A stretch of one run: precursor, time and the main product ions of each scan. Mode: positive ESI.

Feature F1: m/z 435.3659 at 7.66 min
m/z:98.9834 h:100
m/z:99.1003 h:5
m/z:116.9978 h:14
m/z:162.8901 h:7
m/z:182.9890 h:5
m/z:209.0284 h:5
m/z:237.0914 h:5
m/z:267.0911 h:5
m/z:268.1772 h:4
m/z:297.1003 h:4
m/z:341.8222 h:6
m/z:352.2943 h:12
m/z:365.1923 h:5
m/z:410.2786 h:5

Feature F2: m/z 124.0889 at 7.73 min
m/z:123.0926 h:17
m/z:124.0357 h:5
m/z:124.0872 h:100

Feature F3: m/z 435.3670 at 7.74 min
m/z:98.9835 h:100
m/z:116.9957 h:11
m/z:247.0201 h:6
m/z:267.1744 h:11
m/z:268.1749 h:7
m/z:365.3353 h:4
m/z:433.3056 h:5

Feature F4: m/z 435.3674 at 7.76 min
m/z:80.9728 h:5
m/z:98.9837 h:100
m/z:100.9929 h:8
m/z:116.9919 h:14
m/z:194.9238 h:7
m/z:207.1330 h:7
m/z:267.1749 h:11
m/z:305.7755 h:6
m/z:327.7986 h:9
m/z:354.0653 h:5
m/z:357.8173 h:9
m/z:375.7538 h:5
m/z:406.6626 h:4
m/z:410.7775 h:5

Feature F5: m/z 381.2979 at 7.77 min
m/z:77.0043 h:7
m/z:87.0441 h:7
m/z:91.9840 h:8
m/z:114.0891 h:5
m/z:133.0516 h:12
m/z:142.1260 h:9
m/z:157.1355 h:5
m/z:184.1669 h:5
m/z:309.1484 h:8
m/z:321.3157 h:5
m/z:338.3463 h:39
m/z:339.3492 h:5
m/z:379.3103 h:6
m/z:381.2935 h:100

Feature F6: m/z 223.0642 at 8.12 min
m/z:133.0153 h:11
m/z:155.9742 h:22
m/z:156.9812 h:20
m/z:169.9357 h:11
m/z:177.9551 h:32
m/z:178.1197 h:14
m/z:182.9567 h:22
m/z:196.9776 h:11
m/z:197.9712 h:10
m/z:200.9695 h:42
m/z:207.0326 h:43
m/z:209.0131 h:30
m/z:210.0128 h:19
m/z:223.0617 h:100

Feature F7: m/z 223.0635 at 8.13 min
m/z:120.0465 h:44
m/z:148.9550 h:45
m/z:155.9735 h:23
m/z:156.9813 h:23
m/z:191.0001 h:59
m/z:200.9718 h:59
m/z:204.1325 h:44
m/z:207.0324 h:100
m/z:208.0358 h:27
m/z:209.0120 h:53
m/z:216.9839 h:26

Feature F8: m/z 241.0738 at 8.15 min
m/z:85.1002 h:100
m/z:123.1142 h:47
m/z:226.0431 h:51

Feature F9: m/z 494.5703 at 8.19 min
m/z:98.9833 h:11
m/z:149.1267 h:6
m/z:223.1216 h:10
m/z:283.2548 h:6
m/z:491.6584 h:9
m/z:492.5862 h:7
m/z:494.5633 h:100

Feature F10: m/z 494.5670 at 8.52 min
m/z:81.0704 h:10
m/z:87.0461 h:5
m/z:98.9826 h:11
m/z:133.0894 h:7
m/z:135.1167 h:5
m/z:173.0262 h:5
m/z:177.1158 h:4
m/z:211.0578 h:4
m/z:234.1007 h:8
m/z:238.1605 h:5
m/z:242.2892 h:7
m/z:268.1685 h:6
m/z:492.5495 h:6
m/z:494.5706 h:100

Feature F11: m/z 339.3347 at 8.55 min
m/z:111.0771 h:34
m/z:111.1179 h:57
m/z:112.1198 h:31
m/z:121.1002 h:33
m/z:135.0463 h:80
m/z:139.1086 h:37
m/z:155.0814 h:41
m/z:167.1492 h:46
m/z:212.1945 h:35
m/z:282.2835 h:37
m/z:321.2548 h:39
m/z:321.3131 h:100
m/z:337.1461 h:39
m/z:337.3082 h:33

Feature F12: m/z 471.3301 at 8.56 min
m/z:124.0423 h:10
m/z:137.0088 h:8
m/z:150.9701 h:8
m/z:151.0232 h:8
m/z:160.9105 h:8
m/z:163.1097 h:6
m/z:171.0144 h:10
m/z:177.1069 h:7
m/z:188.1038 h:8
m/z:239.1404 h:13
m/z:372.2719 h:7
m/z:457.2876 h:9
m/z:469.3214 h:10
m/z:471.3295 h:100

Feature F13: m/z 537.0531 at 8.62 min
m/z:87.0433 h:22
m/z:117.0485 h:11
m/z:175.1358 h:19
m/z:180.8992 h:11
m/z:233.1378 h:11
m/z:233.1722 h:17
m/z:244.1631 h:13
m/z:282.2804 h:100
m/z:283.2754 h:13
m/z:285.0053 h:11
m/z:291.2148 h:10
m/z:349.2689 h:12
m/z:356.0645 h:14
m/z:364.1713 h:10

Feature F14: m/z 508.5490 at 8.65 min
m/z:95.0847 h:6
m/z:113.0582 h:9
m/z:133.9816 h:5
m/z:227.1983 h:9
m/z:247.2293 h:7
m/z:283.2786 h:9
m/z:311.2859 h:8
m/z:337.2803 h:6
m/z:403.7996 h:6
m/z:435.2441 h:7
m/z:492.5388 h:6
m/z:505.3182 h:7
m/z:506.3365 h:9
m/z:508.5435 h:100

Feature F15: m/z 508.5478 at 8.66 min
m/z:133.0862 h:6
m/z:175.1360 h:7
m/z:203.1417 h:7
m/z:243.2803 h:6
m/z:253.1058 h:7
m/z:256.2680 h:8
m/z:257.2773 h:5
m/z:275.2484 h:7
m/z:283.2755 h:7
m/z:338.3415 h:6
m/z:350.3364 h:6
m/z:355.2603 h:8
m/z:505.3465 h:7
m/z:508.5495 h:100

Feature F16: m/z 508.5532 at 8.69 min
m/z:89.0574 h:42
m/z:117.0907 h:27
m/z:177.1116 h:22
m/z:242.0618 h:22
m/z:256.2631 h:100
m/z:283.2606 h:25
m/z:284.2862 h:22
m/z:289.0975 h:21
m/z:343.1322 h:31
m/z:390.1435 h:38
m/z:390.2016 h:20
m/z:493.2174 h:33
m/z:505.3244 h:40
m/z:506.2895 h:40

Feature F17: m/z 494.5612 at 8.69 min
m/z:98.9844 h:12
m/z:99.0803 h:7
m/z:157.1081 h:7
m/z:221.1306 h:6
m/z:230.0126 h:8
m/z:233.1519 h:12
m/z:267.1717 h:6
m/z:269.2943 h:6
m/z:324.9580 h:6
m/z:334.2398 h:7
m/z:435.3661 h:6
m/z:467.8511 h:6
m/z:478.0690 h:7
m/z:494.5650 h:100

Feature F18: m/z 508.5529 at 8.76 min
m/z:125.0735 h:5
m/z:157.1201 h:6
m/z:158.1030 h:7
m/z:183.0730 h:11
m/z:216.1065 h:5
m/z:257.2663 h:6
m/z:261.1658 h:4
m/z:413.8131 h:5
m/z:476.9581 h:5
m/z:487.3661 h:6
m/z:505.2838 h:5
m/z:505.3256 h:8
m/z:506.2850 h:5
m/z:508.5455 h:100

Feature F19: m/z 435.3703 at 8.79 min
m/z:98.9833 h:100
m/z:100.9861 h:4
m/z:116.9951 h:22
m/z:179.0011 h:5
m/z:180.9808 h:7
m/z:197.0147 h:7
m/z:198.9940 h:4
m/z:213.0095 h:11
m/z:214.9857 h:5
m/z:229.0000 h:5
m/z:267.1694 h:8
m/z:433.2979 h:12

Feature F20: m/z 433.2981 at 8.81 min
m/z:80.9720 h:4
m/z:85.1012 h:5
m/z:98.9836 h:100
m/z:116.9975 h:11
m/z:179.0031 h:5
m/z:194.9993 h:9
m/z:196.9778 h:4
m/z:197.0129 h:5
m/z:198.0102 h:5
m/z:215.0087 h:6
m/z:229.0043 h:4
m/z:247.0081 h:4
m/z:267.1690 h:4
m/z:433.2957 h:20

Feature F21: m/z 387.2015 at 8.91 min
m/z:79.0552 h:10
m/z:95.0820 h:10
m/z:223.0634 h:5
m/z:229.1926 h:12
m/z:296.3467 h:12
m/z:298.7913 h:7
m/z:314.2182 h:9
m/z:338.3516 h:6
m/z:339.3510 h:7
m/z:341.1879 h:13
m/z:381.6611 h:11
m/z:385.2325 h:9
m/z:385.2621 h:27
m/z:387.2042 h:100

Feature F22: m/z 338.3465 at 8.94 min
m/z:109.1028 h:71
m/z:111.0796 h:64
m/z:142.1250 h:64
m/z:172.1691 h:77
m/z:181.1915 h:71
m/z:218.0576 h:74
m/z:219.2099 h:74
m/z:255.1203 h:74
m/z:268.2583 h:81
m/z:273.9922 h:64
m/z:277.1210 h:84
m/z:279.2664 h:100
m/z:321.2733 h:90
m/z:321.3127 h:68

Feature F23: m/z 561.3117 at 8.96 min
m/z:84.0417 h:10
m/z:87.0444 h:6
m/z:108.0898 h:5
m/z:124.0860 h:5
m/z:281.2979 h:11
m/z:282.2789 h:81
m/z:283.2786 h:14
m/z:299.3086 h:14
m/z:309.3260 h:12
m/z:310.3103 h:100
m/z:311.3140 h:7
m/z:327.3344 h:7
m/z:559.3766 h:31
m/z:559.4915 h:7

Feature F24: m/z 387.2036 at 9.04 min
m/z:95.0834 h:23
m/z:146.0641 h:17
m/z:149.0447 h:18
m/z:187.1466 h:27
m/z:195.1739 h:27
m/z:225.0422 h:17
m/z:229.1469 h:19
m/z:248.2478 h:25
m/z:264.9887 h:22
m/z:283.1577 h:24
m/z:331.8068 h:17
m/z:341.1931 h:21
m/z:385.1756 h:24
m/z:385.2648 h:100

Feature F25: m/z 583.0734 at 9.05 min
m/z:81.0314 h:59
m/z:99.0462 h:48
m/z:117.0892 h:48
m/z:186.1250 h:73
m/z:215.1443 h:58
m/z:215.1640 h:56
m/z:233.1718 h:58
m/z:265.8631 h:51
m/z:282.2799 h:100
m/z:306.2035 h:67
m/z:310.3146 h:84
m/z:558.0177 h:75
m/z:580.5544 h:78
m/z:581.3674 h:52

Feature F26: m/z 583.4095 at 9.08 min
m/z:87.0452 h:71
m/z:117.0920 h:50
m/z:137.9668 h:45
m/z:215.1496 h:46
m/z:282.2812 h:46
m/z:297.2906 h:49
m/z:311.2895 h:36
m/z:351.2173 h:40
m/z:355.2297 h:37
m/z:380.7434 h:42
m/z:531.3504 h:45
m/z:545.5562 h:44
m/z:558.0046 h:68
m/z:580.5659 h:100

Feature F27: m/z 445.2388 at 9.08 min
m/z:87.0406 h:9
m/z:125.0794 h:12
m/z:140.0418 h:10
m/z:140.0676 h:9
m/z:149.0268 h:9
m/z:194.0899 h:9
m/z:196.0287 h:8
m/z:249.1223 h:9
m/z:295.2223 h:9
m/z:329.1320 h:10
m/z:399.3103 h:11
m/z:443.2943 h:29
m/z:443.3322 h:14
m/z:445.2384 h:100

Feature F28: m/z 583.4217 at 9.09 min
m/z:115.0740 h:37
m/z:117.0923 h:100
m/z:157.1032 h:47
m/z:244.1582 h:28
m/z:282.2787 h:64
m/z:311.3129 h:31
m/z:349.9769 h:32
m/z:433.9794 h:29
m/z:525.8588 h:50
m/z:531.2570 h:45
m/z:558.0145 h:34
m/z:580.5544 h:29
m/z:581.2753 h:49
m/z:581.5226 h:28

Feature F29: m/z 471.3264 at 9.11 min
m/z:133.0660 h:8
m/z:193.0298 h:8
m/z:205.1355 h:12
m/z:287.1927 h:7
m/z:443.2495 h:7
m/z:452.4695 h:4
m/z:453.2921 h:5
m/z:455.1745 h:5
m/z:455.3213 h:6
m/z:469.2186 h:7
m/z:469.3786 h:9
m/z:469.4260 h:7
m/z:471.3315 h:100

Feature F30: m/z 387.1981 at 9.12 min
m/z:124.1224 h:6
m/z:149.1300 h:9
m/z:184.8898 h:6
m/z:185.1721 h:6
m/z:201.0915 h:6
m/z:225.0430 h:11
m/z:283.1514 h:10
m/z:339.3465 h:21
m/z:340.4029 h:9
m/z:341.1929 h:8
m/z:342.2023 h:6
m/z:385.1880 h:8
m/z:385.2605 h:17
m/z:387.2003 h:100

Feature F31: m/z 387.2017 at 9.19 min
m/z:83.0460 h:6
m/z:87.0412 h:7
m/z:149.0450 h:7
m/z:240.0055 h:7
m/z:241.0884 h:7
m/z:245.1168 h:9
m/z:283.1540 h:9
m/z:322.3302 h:7
m/z:338.2179 h:9
m/z:341.1980 h:27
m/z:385.1729 h:8
m/z:385.2580 h:29
m/z:385.2975 h:9
m/z:387.1971 h:100

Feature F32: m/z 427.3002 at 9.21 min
m/z:108.0585 h:8
m/z:156.0877 h:13
m/z:167.0640 h:14
m/z:235.1352 h:7
m/z:258.9807 h:11
m/z:269.0884 h:10
m/z:291.1976 h:7
m/z:335.0160 h:7
m/z:336.3181 h:11
m/z:356.3338 h:11
m/z:385.1764 h:7
m/z:425.2810 h:9
m/z:425.4180 h:8
m/z:427.3018 h:100

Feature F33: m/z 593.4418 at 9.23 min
m/z:115.0732 h:18
m/z:117.0900 h:100
m/z:175.1346 h:28
m/z:186.1225 h:20
m/z:190.8966 h:12
m/z:233.1720 h:60
m/z:273.1842 h:12
m/z:292.2072 h:12
m/z:302.2188 h:13
m/z:309.3253 h:14
m/z:310.3147 h:32
m/z:311.3177 h:15
m/z:505.3372 h:13
m/z:590.4208 h:14

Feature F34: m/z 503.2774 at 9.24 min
m/z:84.0458 h:9
m/z:85.0995 h:8
m/z:95.0903 h:10
m/z:153.0542 h:9
m/z:199.1609 h:10
m/z:289.0015 h:12
m/z:353.2607 h:6
m/z:394.0401 h:6
m/z:445.0632 h:7
m/z:457.2780 h:13
m/z:458.2789 h:15
m/z:501.3108 h:12
m/z:501.3750 h:15
m/z:503.2806 h:100

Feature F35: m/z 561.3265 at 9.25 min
m/z:148.1220 h:6
m/z:190.9018 h:11
m/z:281.2915 h:7
m/z:282.2802 h:100
m/z:299.3070 h:17
m/z:309.3215 h:10
m/z:310.3119 h:92
m/z:311.3134 h:8
m/z:327.3370 h:11
m/z:515.3167 h:19
m/z:559.3220 h:8
m/z:559.3842 h:74
m/z:559.5037 h:7
m/z:561.3229 h:66

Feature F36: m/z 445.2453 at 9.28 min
m/z:141.1602 h:8
m/z:165.0985 h:6
m/z:167.0561 h:6
m/z:183.1060 h:10
m/z:216.9290 h:7
m/z:223.0663 h:7
m/z:249.1564 h:8
m/z:274.0784 h:7
m/z:399.2383 h:10
m/z:401.2392 h:8
m/z:428.3600 h:6
m/z:443.2817 h:15
m/z:443.3315 h:40
m/z:445.2419 h:100

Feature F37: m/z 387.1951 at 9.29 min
m/z:118.0847 h:9
m/z:156.0939 h:7
m/z:180.0786 h:6
m/z:279.0338 h:7
m/z:283.1495 h:6
m/z:284.1569 h:15
m/z:321.3098 h:6
m/z:322.3163 h:6
m/z:341.1924 h:10
m/z:342.1998 h:6
m/z:385.2153 h:13
m/z:385.2546 h:30
m/z:385.3011 h:16
m/z:387.2009 h:100

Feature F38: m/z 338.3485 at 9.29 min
m/z:83.0819 h:35
m/z:85.0667 h:44
m/z:109.0912 h:48
m/z:111.0770 h:64
m/z:111.1151 h:47
m/z:139.1495 h:42
m/z:167.1416 h:36
m/z:170.1500 h:33
m/z:268.2587 h:33
m/z:280.2638 h:33
m/z:295.1899 h:38
m/z:319.1476 h:38
m/z:321.3181 h:100
m/z:322.3188 h:38

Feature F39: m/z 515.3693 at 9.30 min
m/z:83.0184 h:47
m/z:84.0482 h:100
m/z:88.1142 h:55
m/z:115.0765 h:61
m/z:137.1330 h:65
m/z:185.9478 h:73
m/z:205.0802 h:65
m/z:207.1759 h:63
m/z:303.8249 h:59
m/z:349.1856 h:78
m/z:409.7666 h:63
m/z:508.7083 h:47
m/z:513.3560 h:82
m/z:513.5088 h:80

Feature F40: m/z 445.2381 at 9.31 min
m/z:99.0834 h:10
m/z:139.0708 h:7
m/z:181.9289 h:7
m/z:241.1617 h:8
m/z:291.0893 h:6
m/z:341.1999 h:6
m/z:353.2269 h:11
m/z:361.0394 h:6
m/z:369.6695 h:5
m/z:383.0637 h:5
m/z:443.2618 h:9
m/z:443.2946 h:25
m/z:443.3408 h:23
m/z:445.2361 h:100

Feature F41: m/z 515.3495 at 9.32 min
m/z:87.0454 h:27
m/z:98.9855 h:33
m/z:117.0950 h:31
m/z:168.9211 h:25
m/z:181.9431 h:26
m/z:190.9027 h:30
m/z:233.1516 h:31
m/z:274.8022 h:32
m/z:309.8381 h:33
m/z:374.2022 h:31
m/z:472.0844 h:27
m/z:512.2559 h:30
m/z:512.5063 h:100
m/z:513.5027 h:45

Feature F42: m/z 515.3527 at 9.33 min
m/z:121.0077 h:6
m/z:137.1370 h:6
m/z:141.0876 h:4
m/z:181.9530 h:5
m/z:185.9494 h:4
m/z:190.9026 h:4
m/z:209.1308 h:5
m/z:392.2639 h:4
m/z:425.3338 h:4
m/z:513.3070 h:5
m/z:513.3838 h:11
m/z:513.4147 h:10
m/z:513.5146 h:4
m/z:515.3558 h:100

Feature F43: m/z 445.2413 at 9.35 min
m/z:107.9622 h:2
m/z:142.1620 h:3
m/z:163.1124 h:2
m/z:165.0172 h:5
m/z:168.0623 h:3
m/z:283.0302 h:2
m/z:371.1899 h:3
m/z:385.3026 h:5
m/z:399.2430 h:6
m/z:443.2921 h:19
m/z:443.3368 h:29
m/z:445.2412 h:100

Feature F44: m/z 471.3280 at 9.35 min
m/z:95.0859 h:3
m/z:175.1095 h:5
m/z:216.0804 h:4
m/z:251.0517 h:3
m/z:262.8326 h:4
m/z:280.7852 h:6
m/z:313.0547 h:4
m/z:377.1756 h:3
m/z:454.3517 h:4
m/z:468.3913 h:6
m/z:468.5405 h:9
m/z:469.2891 h:8
m/z:469.3586 h:7
m/z:471.3301 h:100

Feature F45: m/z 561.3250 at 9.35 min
m/z:109.1003 h:6
m/z:157.1248 h:6
m/z:175.1321 h:6
m/z:280.2662 h:6
m/z:282.2795 h:86
m/z:283.2810 h:8
m/z:309.3302 h:12
m/z:310.3080 h:64
m/z:457.2812 h:9
m/z:515.3289 h:8
m/z:559.3391 h:16
m/z:559.3812 h:100
m/z:559.5251 h:20
m/z:561.3248 h:72

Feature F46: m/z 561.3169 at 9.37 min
m/z:117.0901 h:10
m/z:149.1348 h:6
m/z:190.9027 h:14
m/z:282.2423 h:14
m/z:282.2816 h:86
m/z:291.8372 h:9
m/z:309.3219 h:13
m/z:310.3083 h:38
m/z:474.9558 h:7
m/z:479.3005 h:7
m/z:515.3232 h:23
m/z:559.3793 h:100
m/z:559.5150 h:24
m/z:561.3243 h:100

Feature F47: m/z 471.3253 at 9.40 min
m/z:89.0614 h:8
m/z:98.9836 h:6
m/z:151.1465 h:6
m/z:159.1201 h:6
m/z:162.9047 h:6
m/z:214.9408 h:6
m/z:251.0457 h:6
m/z:265.1602 h:8
m/z:305.1398 h:8
m/z:313.2199 h:6
m/z:427.2769 h:6
m/z:468.3981 h:9
m/z:469.3183 h:6
m/z:471.3278 h:100

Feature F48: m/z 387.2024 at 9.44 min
m/z:80.9506 h:4
m/z:84.0893 h:7
m/z:95.0489 h:5
m/z:95.0841 h:4
m/z:167.1440 h:4
m/z:220.8619 h:6
m/z:263.1423 h:7
m/z:327.0747 h:4
m/z:341.1915 h:14
m/z:351.2554 h:3
m/z:368.9502 h:4
m/z:385.2623 h:18
m/z:387.1992 h:100

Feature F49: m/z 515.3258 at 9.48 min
m/z:84.0418 h:65
m/z:98.9871 h:97
m/z:190.8993 h:95
m/z:241.1424 h:52
m/z:242.2923 h:58
m/z:284.1743 h:55
m/z:305.1090 h:52
m/z:308.8337 h:63
m/z:318.7829 h:50
m/z:323.0421 h:100
m/z:345.1596 h:72
m/z:346.9875 h:52
m/z:469.3222 h:60
m/z:513.4112 h:80

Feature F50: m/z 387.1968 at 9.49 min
m/z:80.9481 h:10
m/z:131.0797 h:10
m/z:218.9255 h:7
m/z:225.0918 h:8
m/z:291.3460 h:10
m/z:299.0077 h:7
m/z:311.8074 h:9
m/z:328.8508 h:9
m/z:340.7734 h:10
m/z:341.2097 h:10
m/z:342.7736 h:8
m/z:385.2583 h:81
m/z:385.2918 h:39
m/z:387.1971 h:100

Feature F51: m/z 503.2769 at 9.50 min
m/z:166.0499 h:5
m/z:168.0756 h:5
m/z:205.1593 h:8
m/z:274.0796 h:10
m/z:399.2367 h:4
m/z:400.2428 h:5
m/z:415.2257 h:5
m/z:444.0765 h:7
m/z:457.2324 h:5
m/z:457.2822 h:9
m/z:458.2847 h:16
m/z:459.2879 h:6
m/z:501.3285 h:24
m/z:503.2825 h:100

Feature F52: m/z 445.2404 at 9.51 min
m/z:93.0709 h:6
m/z:184.8846 h:6
m/z:190.1700 h:6
m/z:273.0185 h:6
m/z:277.1309 h:5
m/z:277.1529 h:7
m/z:311.1853 h:5
m/z:320.1701 h:6
m/z:332.3784 h:8
m/z:341.1969 h:6
m/z:399.2357 h:17
m/z:443.2934 h:26
m/z:443.3300 h:36
m/z:445.2391 h:100

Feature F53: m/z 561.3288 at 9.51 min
m/z:87.0426 h:9
m/z:138.9029 h:7
m/z:189.1674 h:11
m/z:281.2928 h:9
m/z:282.2792 h:32
m/z:310.3111 h:21
m/z:457.2764 h:12
m/z:498.8070 h:8
m/z:515.3250 h:11
m/z:536.8654 h:7
m/z:559.1312 h:10
m/z:559.3780 h:100
m/z:559.5145 h:31
m/z:561.3270 h:93

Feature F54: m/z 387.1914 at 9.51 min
m/z:216.9651 h:38
m/z:223.0659 h:28
m/z:341.2003 h:88
m/z:342.2065 h:32
m/z:362.8234 h:34
m/z:385.2612 h:100
m/z:385.3163 h:29
m/z:385.3480 h:41

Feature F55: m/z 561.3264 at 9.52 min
m/z:207.0950 h:6
m/z:234.1501 h:7
m/z:282.2809 h:11
m/z:309.3292 h:6
m/z:310.3103 h:60
m/z:320.2330 h:8
m/z:411.2683 h:7
m/z:515.3025 h:8
m/z:515.3307 h:11
m/z:516.3256 h:7
m/z:559.3832 h:79
m/z:559.4704 h:6
m/z:559.5253 h:29
m/z:561.3232 h:100

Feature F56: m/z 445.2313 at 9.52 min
m/z:165.0891 h:32
m/z:187.0838 h:14
m/z:225.0503 h:20
m/z:353.2376 h:31
m/z:399.2258 h:19
m/z:400.2003 h:21
m/z:430.0927 h:23
m/z:442.2671 h:10
m/z:443.1546 h:21
m/z:443.3218 h:100
m/z:443.4241 h:17

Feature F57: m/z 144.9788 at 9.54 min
m/z:121.9655 h:100
m/z:122.9671 h:7
m/z:131.9642 h:15
m/z:144.9811 h:23

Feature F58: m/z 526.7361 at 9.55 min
m/z:177.1729 h:11
m/z:190.9023 h:100
m/z:191.9036 h:23
m/z:192.9031 h:9
m/z:208.8836 h:9
m/z:208.9121 h:28
m/z:221.1142 h:9
m/z:233.8980 h:10
m/z:300.9094 h:9
m/z:503.3147 h:9
m/z:522.6053 h:10
m/z:523.5883 h:12
m/z:524.3445 h:11
m/z:524.8288 h:20

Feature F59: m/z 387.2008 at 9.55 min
m/z:129.0577 h:5
m/z:163.1099 h:4
m/z:199.1157 h:5
m/z:223.0719 h:5
m/z:251.0555 h:5
m/z:254.9649 h:4
m/z:299.1595 h:6
m/z:339.1997 h:5
m/z:339.3464 h:5
m/z:341.1967 h:13
m/z:342.7301 h:4
m/z:385.2192 h:8
m/z:385.2583 h:29
m/z:387.1988 h:100

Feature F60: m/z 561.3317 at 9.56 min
m/z:124.0851 h:8
m/z:190.9083 h:6
m/z:282.2787 h:25
m/z:309.3269 h:6
m/z:310.3110 h:37
m/z:338.2020 h:7
m/z:469.3237 h:7
m/z:508.3482 h:8
m/z:516.3358 h:7
m/z:541.3243 h:6
m/z:558.3837 h:8
m/z:559.3784 h:100
m/z:559.5167 h:24
m/z:561.3242 h:60

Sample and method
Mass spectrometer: maXis
Study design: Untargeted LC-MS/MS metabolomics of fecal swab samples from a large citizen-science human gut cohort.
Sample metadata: run type: blank
Project: AmericanGut3K dataset
Tags: Fecal
